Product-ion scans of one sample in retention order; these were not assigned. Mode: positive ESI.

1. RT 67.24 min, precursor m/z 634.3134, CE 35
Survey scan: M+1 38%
505.2629  100
359.2050  77
402.2755  18
385.3057  12
559.3766  11
209.0589  11
488.4057  10
616.3510  6
274.1233  4
313.1978  4
303.2612  3
327.2745  3
413.3539  3
207.0233  3

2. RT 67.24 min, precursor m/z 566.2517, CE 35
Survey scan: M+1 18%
548.3715  100
306.1872  46
419.2552  39
324.0969  28
547.5885  21
436.4242  19
401.3757  18
404.2829  18
473.2743  17
556.7164  16
272.1376  13
270.9897  12
437.2542  12
490.1318  11

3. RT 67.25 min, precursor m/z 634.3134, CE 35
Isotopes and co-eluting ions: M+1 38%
505.2572  100
359.2391  69
506.3290  23
402.1406  18
488.2674  15
360.2195  14
209.0146  12
559.3694  9
385.2383  6
313.1544  5
274.0683  5
560.3629  4
616.4959  4
403.0979  3

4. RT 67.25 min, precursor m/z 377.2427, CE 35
359.2825  100

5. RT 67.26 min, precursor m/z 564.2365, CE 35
435.2577  100
489.2639  81
546.3265  36
520.4655  28
386.1991  23
417.3421  21
257.1456  18
176.9390  16
499.4366  13
384.3149  11
412.3737  11
248.1852  6
276.7479  6
387.3022  6

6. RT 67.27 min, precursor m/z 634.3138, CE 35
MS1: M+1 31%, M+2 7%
505.2490  100
359.2258  79
506.2726  21
402.2295  20
360.2026  14
488.3977  12
209.0999  10
385.2783  9
559.3755  9
274.1626  6
403.3249  4
413.3120  4
313.1001  4
616.3512  3

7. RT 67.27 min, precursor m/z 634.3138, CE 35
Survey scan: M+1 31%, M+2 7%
506.3210  100
360.2681  58
359.2628  32
505.4125  30
507.3633  22
403.2982  18
361.2834  13
489.3489  13
560.3094  12
208.9632  8
386.2800  7
402.1825  7
617.4489  5
488.3113  5

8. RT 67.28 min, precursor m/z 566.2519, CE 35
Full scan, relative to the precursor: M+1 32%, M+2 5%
548.3483  100
549.3483  72
419.2501  28
306.1179  25
324.0134  22
401.2926  19
473.2578  15
437.3310  15
404.2769  15
557.8650  14
275.2192  12
316.3158  10
274.0882  10
307.0846  10

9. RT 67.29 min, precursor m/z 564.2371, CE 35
435.3751  100
489.2787  92
546.3626  47
520.4424  42
417.2032  31
177.0924  19
257.2325  19
386.2670  19
317.3936  16
384.0818  15
545.2059  12
461.3691  12
309.2552  9
412.2966  9

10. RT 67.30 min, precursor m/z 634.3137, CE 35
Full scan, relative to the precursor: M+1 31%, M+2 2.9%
506.3021  100
360.2409  54
359.2437  33
507.2802  25
505.2296  19
403.3173  10
361.3307  10
560.4186  10
489.3309  10
209.1052  9
402.4551  6
386.3109  6
488.4791  5
210.0880  5

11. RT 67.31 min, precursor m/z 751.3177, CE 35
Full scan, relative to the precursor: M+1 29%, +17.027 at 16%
604.4875  100
603.5345  28
622.3516  10
475.3403  9
733.4509  5
621.6539  3
732.3367  2

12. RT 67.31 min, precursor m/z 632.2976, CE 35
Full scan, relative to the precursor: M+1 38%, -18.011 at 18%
382.3702  100
485.2121  61
295.0779  49
356.2418  30
503.3503  25
400.3138  23
557.4542  17
357.3252  14
384.2966  14
299.1762  12
614.5071  12
300.2920  11
204.1420  11
307.0775  9

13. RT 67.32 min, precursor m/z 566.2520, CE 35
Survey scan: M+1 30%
548.3151  100
549.3069  81
419.2607  45
306.0944  28
401.3190  24
437.1287  20
324.2193  19
473.2704  17
275.1665  17
404.3406  17
316.2484  14
474.3309  13
273.2398  12
420.2532  12

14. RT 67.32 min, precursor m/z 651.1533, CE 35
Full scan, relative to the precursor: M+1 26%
271.0991  100
519.2097  75
632.4656  12
503.4269  9
521.3962  8
565.1718  6
501.3203  6
633.5280  5
433.1456  5
184.0761  5
475.2240  4
403.1407  3
618.4494  3
610.1337  3

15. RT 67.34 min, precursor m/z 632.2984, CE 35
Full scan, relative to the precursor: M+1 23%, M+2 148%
382.2863  100
485.2469  88
295.2001  63
503.2910  37
356.2826  37
400.2038  26
384.3659  20
557.3383  20
357.2196  20
298.9738  13
333.0818  12
204.1110  9
349.2548  9
417.2446  8

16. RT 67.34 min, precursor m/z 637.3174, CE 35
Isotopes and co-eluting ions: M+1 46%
507.2790  100
361.2374  57
506.5047  31
360.2563  25
508.3221  21
404.2534  16
359.2346  14
362.3743  14
505.3188  11
490.3127  11
403.2643  8
387.2996  8
561.3984  8
210.9987  7

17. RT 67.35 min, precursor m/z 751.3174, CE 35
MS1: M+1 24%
604.4098  100
603.5749  21
622.2944  11
475.3718  10
733.4449  4
509.2753  3
621.1444  2

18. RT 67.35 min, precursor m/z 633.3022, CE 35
382.2996  100
485.2613  98
295.1960  86
356.3079  56
503.2737  46
383.2825  29
400.2859  25
557.3306  22
486.3129  22
384.3990  22
357.2489  20
299.1865  16
307.1277  15
504.3184  13

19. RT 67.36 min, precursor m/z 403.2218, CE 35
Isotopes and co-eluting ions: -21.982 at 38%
386.3193  100
385.3188  53
274.2878  30
211.0954  30
375.4558  26
368.2546  15
357.2602  12
358.2475  11
234.2173  11
374.8457  9
367.4220  8
384.4719  8
340.4044  7
342.3629  6

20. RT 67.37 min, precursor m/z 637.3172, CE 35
507.2875  100
361.2565  48
506.4620  35
360.4051  33
508.3930  18
359.2764  15
404.2945  13
561.3773  11
362.2820  10
490.3183  9
387.2518  8
403.3932  8
505.3398  6
618.3787  6

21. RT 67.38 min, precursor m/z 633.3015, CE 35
485.2287  100
382.2668  83
295.1168  65
356.2721  42
503.2123  41
400.2510  26
357.2268  22
557.3829  19
384.3365  17
383.3044  17
299.0926  14
486.3100  12
307.1465  12
333.1987  11

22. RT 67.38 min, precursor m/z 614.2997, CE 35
582.3570  100
581.2220  29
596.5568  27
595.4255  18
453.1259  17
467.2002  10
372.1393  10
564.2598  6
548.9025  5
485.2409  4
460.2910  4
539.2960  4
399.4740  4
532.5360  4

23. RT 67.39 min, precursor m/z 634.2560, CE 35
505.2291  100
359.2145  75
402.3002  19
209.0100  13
559.4194  13
488.3984  9
385.3715  8
313.2186  6
616.4534  3
303.1809  3
327.4024  3
274.0392  3
291.0797  2
295.1946  2

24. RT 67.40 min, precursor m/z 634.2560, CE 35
505.2753  100
359.3145  78
402.2501  17
559.3477  12
209.0415  12
488.3713  11
385.3655  10
313.1675  6
413.3201  5
274.1310  4
235.1461  4
327.2159  3
223.1388  3
301.1296  3

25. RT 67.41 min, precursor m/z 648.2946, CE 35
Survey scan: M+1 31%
501.3456  100
519.2471  33
297.1718  24
573.3456  19
473.5477  18
309.0907  17
483.4271  17
444.1667  12
630.4932  11
281.1350  8
311.1395  8
459.1330  7
269.2502  7
572.4034  7

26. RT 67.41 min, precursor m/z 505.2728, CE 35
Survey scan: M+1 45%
359.1998  100
209.0737  20
488.2287  18
445.3703  9
431.2237  8
413.2108  6
169.0515  6
487.3443  6
486.4843  5
343.4115  5
385.1153  5
235.1792  4
313.1377  4
461.4015  4

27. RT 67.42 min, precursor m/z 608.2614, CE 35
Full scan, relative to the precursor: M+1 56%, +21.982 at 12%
590.4753  100
461.2667  34
589.8381  24
576.5261  6
433.1567  4
434.3944  3
570.8929  3
375.3979  2
532.5093  2
234.1213  2
534.2742  2

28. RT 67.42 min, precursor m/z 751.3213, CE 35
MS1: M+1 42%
604.3749  100
605.4484  93
622.3619  12
475.2832  10
476.4018  10
623.3915  9
734.3596  8
733.3926  4
621.7169  4
380.1059  3
277.1897  3

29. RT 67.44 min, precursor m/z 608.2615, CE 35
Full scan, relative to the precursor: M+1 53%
590.3448  100
461.3322  27
564.6682  4
546.2849  2

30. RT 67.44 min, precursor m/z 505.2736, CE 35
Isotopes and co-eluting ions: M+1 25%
359.2680  100
488.3765  18
209.1007  15
487.5661  7
445.3683  7
413.2879  6
177.1570  5
168.9447  5
195.2092  5
486.6846  4
191.0308  4
235.0637  4
181.0111  4
385.3381  3

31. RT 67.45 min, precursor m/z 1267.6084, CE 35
1267.4015  100

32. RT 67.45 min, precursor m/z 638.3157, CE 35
508.3113  100
362.2535  45
507.4045  41
361.2471  31
405.2670  15
360.2494  15
491.3638  13
506.3574  12
509.3227  10
562.4034  10
619.4626  8
404.2693  7
620.4286  6
490.3315  6

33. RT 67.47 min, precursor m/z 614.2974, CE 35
582.2219  100
581.4263  84
595.6440  48
596.4237  39
553.2868  25
453.3466  23
564.2820  18
523.4462  15
525.3123  12
585.4572  12
577.4800  12
497.3306  12
539.4769  11
467.3907  11

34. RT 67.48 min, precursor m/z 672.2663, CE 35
312.1259  100
543.2646  64
654.5334  50
653.2473  20
294.1337  15
570.4571  13
627.8161  12
569.8133  11
336.2504  11
267.2369  10
492.4752  10
591.6851  9
573.5295  9
414.4491  8

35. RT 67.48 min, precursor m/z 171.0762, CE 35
129.9933  100
89.0572  77
153.0210  43
128.8688  29
143.0219  28
125.0006  15
111.0270  12
156.0589  7
109.0662  7
112.9561  7
154.1004  6
134.9914  5
115.0470  4
126.0825  4

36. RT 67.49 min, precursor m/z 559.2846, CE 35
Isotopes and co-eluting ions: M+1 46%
231.1494  100
541.4889  41
359.2567  39
199.0692  36
385.2668  26
402.2312  19
540.6706  18
430.1819  18
457.4769  17
485.3690  17
184.7912  17
367.2131  15
209.0750  15
526.4615  15

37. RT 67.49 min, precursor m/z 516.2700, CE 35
336.1507  100
498.4013  36
387.3483  26
499.2828  20
324.0857  19
369.3287  10
319.1411  8
307.0901  8
470.2708  6
302.3203  6
370.2592  5
497.7642  4
454.3984  4
453.3363  3

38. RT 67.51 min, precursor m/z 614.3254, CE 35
581.5153  100
596.4436  69
582.3161  56
595.4879  48
467.2730  27
453.1604  17
569.3530  14
564.0837  14
553.5861  12
373.2835  12
570.3092  11
567.2512  11
278.1955  11
597.6419  11

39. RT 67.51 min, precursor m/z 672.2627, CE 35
312.1272  100
653.4720  59
543.2863  37
510.5812  37
654.5150  33
611.4974  22
542.5396  18
635.3533  18
616.4261  17
543.9036  16
627.3788  16
250.2892  13
495.5352  12
549.4029  12

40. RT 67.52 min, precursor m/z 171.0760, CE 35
129.9494  100
88.9485  56
152.9776  37
142.9810  25
128.9274  14
113.0022  10
154.0104  9
125.1046  8
109.0482  8
111.0914  7
72.0417  6
156.1089  5
111.8688  3
126.0887  3

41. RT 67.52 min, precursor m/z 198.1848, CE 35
83.0211  100
97.0082  95
95.0106  53
121.0217  48
81.0277  48
106.9419  44
100.0424  39
180.1769  36
92.9632  36
111.0593  35
69.0043  32
128.0893  29
114.0649  27
67.0860  23

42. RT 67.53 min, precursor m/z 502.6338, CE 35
373.3638  100
484.3834  90
444.3592  51
485.4090  38
374.4550  26
459.1823  19
493.1713  16
464.8156  15
434.9085  13
342.3939  13
292.0141  13
331.3257  11
466.9068  11
486.4301  11

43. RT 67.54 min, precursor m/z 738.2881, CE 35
719.4990  100
720.3912  73
691.9097  48
569.7609  46
683.4222  33
495.2627  32
591.3714  25
728.9448  25
344.3581  23
537.9819  18
705.3057  17
250.1945  17
706.1874  17
463.4148  16

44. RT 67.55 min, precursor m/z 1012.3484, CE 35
883.4531  100
808.3541  30
865.4758  18
937.3551  15
566.2985  13
994.6133  11
607.1519  10
641.2233  9
736.4236  7
993.4308  5
770.3767  5
796.6451  4
532.1516  3
919.3251  3

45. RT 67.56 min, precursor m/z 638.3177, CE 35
508.3089  100
362.2397  46
507.2728  38
361.2504  29
360.3186  18
506.1763  17
509.3533  15
405.2112  14
491.4218  13
562.3478  10
404.2260  9
619.3448  8
211.0644  7
363.2992  7

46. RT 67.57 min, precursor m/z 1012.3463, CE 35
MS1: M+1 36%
883.4087  100
808.4061  31
937.3597  20
865.3420  14
566.2192  13
607.2384  13
736.3216  10
994.4911  10
641.3057  7
770.2109  6
538.3167  5
796.4036  5
919.3245  4
532.1960  4

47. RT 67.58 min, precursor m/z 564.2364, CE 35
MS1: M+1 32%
520.3709  100
521.3898  48
271.1128  9
445.3101  6
502.3802  5
446.3588  4
433.2325  4
489.2657  3
546.3837  2
547.3995  2
503.3649  2
417.2174  2

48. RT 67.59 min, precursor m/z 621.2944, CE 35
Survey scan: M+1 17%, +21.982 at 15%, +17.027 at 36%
474.3425  100
475.3525  12
603.3488  3

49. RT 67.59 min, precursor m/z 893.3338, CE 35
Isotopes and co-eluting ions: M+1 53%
874.5620  100
847.7450  79
871.7612  52
875.6650  47
763.9248  47
634.3317  32
473.5507  27
780.5961  27
643.0784  25
764.7579  25
488.3262  24
751.2245  23
267.1625  22
797.8194  19

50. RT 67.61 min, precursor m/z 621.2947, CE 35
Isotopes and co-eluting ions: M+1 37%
474.3398  100
475.3289  14
603.4019  2

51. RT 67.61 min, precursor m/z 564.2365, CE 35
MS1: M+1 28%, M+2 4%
520.3691  100
521.3694  46
445.2932  6
271.1483  5
502.3751  4
446.4348  3
503.3961  2

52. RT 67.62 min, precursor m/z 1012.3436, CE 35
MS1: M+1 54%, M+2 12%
883.3732  100
884.5134  37
808.2645  26
937.3749  21
865.3804  17
607.2759  12
566.1984  12
809.3463  10
994.3564  10
938.4222  9
736.3602  8
641.1578  8
796.4423  7
866.4180  6

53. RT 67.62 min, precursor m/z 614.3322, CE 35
595.3614  100
596.3784  81
581.5011  80
582.3938  76
553.9173  29
416.8247  28
564.4457  27
467.4293  25
570.5706  22
485.3284  22
578.3091  20
597.3752  19
577.4008  18
382.2824  18

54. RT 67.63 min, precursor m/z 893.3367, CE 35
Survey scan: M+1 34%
864.5872  100
731.0020  91
849.7038  68
627.7120  55
758.4174  52
795.2645  50
875.3134  45
565.1396  43
746.5969  41
727.2399  39
833.7280  37
697.3476  36
754.9062  32
583.3544  31

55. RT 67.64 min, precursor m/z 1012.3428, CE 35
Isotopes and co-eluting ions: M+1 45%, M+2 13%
883.3383  100
884.4451  35
808.2947  28
937.3383  19
865.3987  14
809.2939  13
566.2017  12
607.2720  11
994.4839  10
736.2460  8
796.3822  8
641.1987  8
938.3994  7
866.3721  5

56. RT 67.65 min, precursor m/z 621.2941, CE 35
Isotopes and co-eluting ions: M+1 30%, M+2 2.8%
474.3502  100
475.3477  43
476.4010  3
603.3257  3
492.2319  3

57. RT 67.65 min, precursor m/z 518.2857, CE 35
288.1297  100
158.9879  41
147.0865  18
500.4018  15
508.9550  8
499.4946  8
290.2294  8
486.2806  8
372.2994  6
276.1509  6
337.2108  6
336.2534  6
415.2155  5
338.2466  5

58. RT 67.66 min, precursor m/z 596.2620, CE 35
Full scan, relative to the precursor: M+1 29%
563.5591  100
546.4357  99
449.3422  77
564.3832  69
521.3246  62
578.4393  59
417.2847  46
577.8265  24
467.3814  18
390.1475  12
435.3629  11
520.1887  11
453.3228  10
489.3104  9

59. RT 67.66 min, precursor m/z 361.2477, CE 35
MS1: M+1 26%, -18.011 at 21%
284.2125  100
207.1566  99
343.2939  96
326.2784  79
162.1294  72
206.1226  59
189.1154  27
205.0769  26
325.3930  17
344.3306  16
298.3730  16
161.1367  15
200.1583  14
148.0238  14

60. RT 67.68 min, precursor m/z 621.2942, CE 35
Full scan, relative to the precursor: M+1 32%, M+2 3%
474.3513  100
475.3092  38
476.2742  3
492.1917  3

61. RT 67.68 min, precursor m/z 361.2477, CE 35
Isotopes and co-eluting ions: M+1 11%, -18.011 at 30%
284.2027  100
207.1143  99
343.2405  95
326.2845  75
162.1241  70
206.0917  54
205.0935  29
189.0840  24
161.1258  16
308.3176  15
148.1054  14
325.1667  12
272.3235  12
200.0980  11

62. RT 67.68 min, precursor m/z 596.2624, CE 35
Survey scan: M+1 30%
546.3306  100
563.4506  97
449.2817  83
564.3694  75
578.3393  69
521.3629  50
417.2916  41
467.2812  20
577.5339  10
489.4481  10
435.4468  10
503.3611  8
520.3662  7
315.1768  6

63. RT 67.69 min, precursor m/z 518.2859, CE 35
288.1061  100
158.9748  35
500.3589  16
290.2664  8
146.9836  6
443.2678  5
486.3657  5
184.2235  5
337.4099  5
276.2678  4
472.4240  4
501.3713  4
415.4956  4
508.8439  3

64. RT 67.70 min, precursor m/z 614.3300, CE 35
596.5141  100
581.3961  58
467.4389  41
595.4848  35
570.2682  31
564.3635  28
582.3663  27
578.1173  27
584.9875  21
604.5622  18
417.3781  18
541.2139  17
550.2813  16
583.5707  14

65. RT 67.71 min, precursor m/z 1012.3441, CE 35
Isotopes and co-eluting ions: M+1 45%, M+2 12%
884.3779  100
885.4073  40
809.3177  28
938.4453  23
883.5037  16
866.3911  14
810.4050  13
995.3894  13
939.4923  10
996.4854  8
567.2444  7
607.3392  7
608.4133  7
642.2714  6

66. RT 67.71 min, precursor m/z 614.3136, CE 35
596.2995  100
582.2435  45
595.3714  40
569.4073  27
581.3252  25
467.3591  18
550.2219  18
564.4734  17
533.5048  15
539.5698  15
604.8578  14
579.3303  12
597.4096  12
570.2619  11

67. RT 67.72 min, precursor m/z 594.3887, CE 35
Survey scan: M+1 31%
562.4849  100
561.6747  20
575.3527  8
576.3265  8
466.4323  5
176.9410  5
450.4316  4
519.3087  4
467.3206  4
448.3119  4
315.2383  3
563.5651  2
449.3314  2
248.2452  2

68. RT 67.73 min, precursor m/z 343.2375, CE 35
325.3145  100
205.1464  60
233.1251  44
284.2365  31
326.3396  31
324.3288  14
193.1202  13
219.2005  10
247.2342  8
273.2225  7
245.2188  7
301.2457  6
275.2418  4
259.1300  4

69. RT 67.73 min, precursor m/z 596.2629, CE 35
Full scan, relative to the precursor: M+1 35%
546.3636  100
578.3199  94
449.2843  79
564.3440  72
521.3011  49
417.3408  43
547.3984  35
579.3610  33
565.4771  25
450.3011  21
467.2239  21
418.2876  17
522.4057  12
435.2725  12

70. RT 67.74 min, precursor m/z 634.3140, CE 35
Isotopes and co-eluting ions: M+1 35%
505.2406  100
359.2791  88
402.1823  20
209.1257  12
559.3622  12
488.3467  11
385.2357  10
616.3161  5
274.2433  5
313.0801  4
413.0902  4
486.4297  3
235.0937  3
327.3091  3

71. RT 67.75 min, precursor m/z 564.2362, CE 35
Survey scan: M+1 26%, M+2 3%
521.3711  100
522.3787  43
520.4898  9
548.3232  7
446.3575  5
503.2666  4
419.2536  3
504.4719  3
447.3182  2
401.1929  2

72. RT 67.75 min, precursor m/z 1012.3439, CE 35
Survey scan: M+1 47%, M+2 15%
884.4333  100
885.3751  48
809.3759  28
883.5150  22
938.3678  20
995.4578  16
866.3899  15
810.3275  12
939.3781  9
737.3705  8
867.4731  7
996.4912  7
567.2103  7
608.2427  6

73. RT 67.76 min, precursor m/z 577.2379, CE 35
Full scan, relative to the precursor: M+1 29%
559.3618  100
541.3355  41
560.3467  28
448.2371  26
542.3135  25
430.2698  22
514.3589  17
531.2051  15
496.3628  15
513.4338  14
524.3716  13
401.3705  12
558.4421  11
329.3646  10

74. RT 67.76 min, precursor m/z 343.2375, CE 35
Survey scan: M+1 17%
325.3019  100
205.0800  81
233.0850  52
326.2370  39
284.1804  35
324.3586  18
193.0714  16
219.1587  10
245.2743  8
273.2347  8
247.1350  7
301.2795  7
261.1813  5
259.2072  5

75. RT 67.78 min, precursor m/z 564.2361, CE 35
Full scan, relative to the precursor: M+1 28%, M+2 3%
520.3699  100
445.3364  6
502.3638  5
342.2668  2

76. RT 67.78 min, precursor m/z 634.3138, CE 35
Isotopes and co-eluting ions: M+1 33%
505.2591  100
359.2335  85
402.3491  19
209.1206  12
385.1431  12
488.2215  11
559.3934  10
616.4525  6
274.1619  4
313.1254  4
401.6698  4
413.4552  3
207.1583  3
486.2672  3

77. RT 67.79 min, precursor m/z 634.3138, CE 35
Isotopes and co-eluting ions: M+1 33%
505.2492  100
359.1856  66
402.1960  20
506.3887  19
360.2245  13
488.2957  11
559.4351  10
209.0467  10
385.2976  8
313.1165  5
403.2849  5
274.1619  4
616.4069  4
617.3239  3

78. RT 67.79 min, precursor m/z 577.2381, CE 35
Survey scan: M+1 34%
559.3781  100
541.3186  33
542.2854  32
560.3919  27
430.2931  24
448.3645  20
514.4026  19
558.6327  19
496.3232  16
531.2828  15
513.4707  13
524.3989  11
401.3570  10
523.4538  10

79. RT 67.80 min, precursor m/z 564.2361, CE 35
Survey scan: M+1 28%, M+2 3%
521.3112  100
522.4348  54
548.3668  11
446.3121  5
447.3365  4
419.3981  3
504.3482  3
503.4318  3
306.1729  3
547.3792  2
401.3978  2

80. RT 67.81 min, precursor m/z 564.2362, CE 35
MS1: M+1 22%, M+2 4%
520.3571  100
445.2923  8
502.4225  3
342.3859  2

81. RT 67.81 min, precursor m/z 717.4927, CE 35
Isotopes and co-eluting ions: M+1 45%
375.3966  100
343.2632  30
326.3598  10
358.4234  9
410.4026  4
685.5590  4
699.4024  3
298.2842  3
409.3367  2

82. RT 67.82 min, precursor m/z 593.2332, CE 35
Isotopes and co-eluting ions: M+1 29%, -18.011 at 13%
560.5179  100
561.5170  30
575.2148  23
466.4529  7
482.2281  6
557.2574  5
448.3282  5
447.2613  4
576.3524  4
345.3168  4
542.5281  4
446.3690  3
312.2422  3
565.3892  3

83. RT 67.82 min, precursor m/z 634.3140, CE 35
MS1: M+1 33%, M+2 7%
505.2514  100
359.2309  71
402.2131  23
506.3065  21
360.2311  15
209.0099  9
559.3494  9
488.3116  8
385.3566  8
274.1164  4
616.3464  4
617.3704  4
413.1873  3
313.1065  3

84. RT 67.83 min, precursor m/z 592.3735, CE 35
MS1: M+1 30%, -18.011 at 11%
560.4967  100
561.4900  5
542.4855  5
574.3171  3
177.0829  2
345.4162  2
312.2785  2
573.3914  2
313.3253  2

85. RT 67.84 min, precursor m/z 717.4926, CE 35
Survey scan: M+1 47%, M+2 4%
375.3303  100
343.3129  26
326.1700  11
358.4142  8
685.5883  3
317.1882  2
284.2849  2

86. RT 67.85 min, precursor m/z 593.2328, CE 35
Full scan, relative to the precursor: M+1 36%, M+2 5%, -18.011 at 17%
560.4696  100
561.5369  36
575.3383  15
542.4509  5
447.2592  5
466.4595  4
557.2697  4
482.4000  4
448.3151  4
345.3391  3
547.2637  3
574.4988  3
446.2965  3
576.4332  3

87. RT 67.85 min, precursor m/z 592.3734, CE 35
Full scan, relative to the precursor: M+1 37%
560.4730  100
561.4731  5
542.4392  4
312.1685  3
384.3749  3
345.4220  3
313.2944  3
574.3228  2
177.0396  2

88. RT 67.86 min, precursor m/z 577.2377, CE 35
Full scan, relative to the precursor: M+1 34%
559.2816  100
560.3498  65
542.3403  42
448.2452  34
541.3141  28
430.2963  23
514.3409  20
531.3040  17
524.3247  14
543.4096  11
515.3197  10
496.3081  10
402.2974  9
532.3165  9

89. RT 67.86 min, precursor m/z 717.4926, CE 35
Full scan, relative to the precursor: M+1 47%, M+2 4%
375.3520  100
343.3529  26
376.3596  18
358.3217  9
326.2960  9
344.3485  4
298.1761  3
300.3442  2
284.2123  2
327.3323  2
359.4192  2

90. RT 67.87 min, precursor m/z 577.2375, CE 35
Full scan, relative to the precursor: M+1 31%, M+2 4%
559.3451  100
560.3603  57
542.3019  40
541.3324  27
448.2549  25
514.3514  24
430.3195  17
531.3618  13
496.3798  11
543.3450  11
524.3366  11
561.2700  10
513.2896  9
412.2180  9

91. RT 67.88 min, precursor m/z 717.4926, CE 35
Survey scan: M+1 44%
375.3541  100
343.3143  25
376.3727  17
358.3377  11
326.2873  9
344.4232  5
298.3637  2

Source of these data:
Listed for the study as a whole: Petroselinum crispum, blank sample
Mass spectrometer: LTQ-FT (Thermo Fisher Scientific)
Sample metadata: tissue: root; treatment: cultivation shelf grown; cultivar: Paramount
Project: LC-MS analysis of parsley
Repository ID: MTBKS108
